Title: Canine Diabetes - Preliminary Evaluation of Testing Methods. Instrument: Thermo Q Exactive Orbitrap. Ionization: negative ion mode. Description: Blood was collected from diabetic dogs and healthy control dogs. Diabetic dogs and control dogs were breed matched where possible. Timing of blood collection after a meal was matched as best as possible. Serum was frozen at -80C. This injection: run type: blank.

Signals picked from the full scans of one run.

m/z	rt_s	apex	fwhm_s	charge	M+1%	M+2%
904.537	938	2.0e4	3	-	-	-
90.980	939	3.1e4	8	-	-	-
206.967	939	2.1e4	2	-	-	-
114.010	939	3.3e4	1	-	-	-
205.073	939	2.5e4	2	-	-	-
285.065	939	2.3e4	3	-	-	-
144.020	939	2.2e4	1	-	-	-
818.536	939	1.9e4	2	-	-	-
119.061	939	3.3e4	2	-	-	-
181.052	939	3.0e4	2	-	-	-
212.094	939	2.4e4	4	-	-	-
142.016	939	2.2e4	2	-	-	-
140.025	939	1.9e4	2	-	-	-
243.100	939	2.3e4	2	-	-	-
116.795	939	2.2e4	2	-	-	-
223.028	940	4.3e4	3	-	-	-
240.060	940	5.8e4	4	-	-	-
140.940	940	1.9e4	5	-	-	-
581.140	940	4.9e4	3	1	49	39
241.056	940	4.4e4	3	-	-	-
316.779	940	1.9e4	2	-	-	-
101.941	940	2.7e4	6	-	-	-
179.094	941	1.9e4	3	-	-	-
219.854	941	3.1e4	22	-	-	-
182.057	941	2.6e4	1	-	-	-
151.062	941	4.8e4	23	-	-	-
176.859	941	3.3e4	6	-	-	-
342.855	941	2.4e4	3	-	-	-
192.089	941	2.2e4	1	-	-	-
142.982	941	2.1e4	5	-	-	-
218.962	941	2.0e4	6	-	-	-
241.084	941	2.0e4	2	-	-	-
170.944	941	1.9e4	3	-	-	-
288.837	941	1.9e4	2	-	-	-
840.580	941	1.9e4	3	-	-	-
116.962	942	1.2e5	2	-	-	-
174.067	942	3.1e4	2	-	-	-
159.042	942	2.2e4	2	-	-	-
106.070	942	2.2e4	2	-	-	-
168.078	942	3.2e4	3	-	-	-
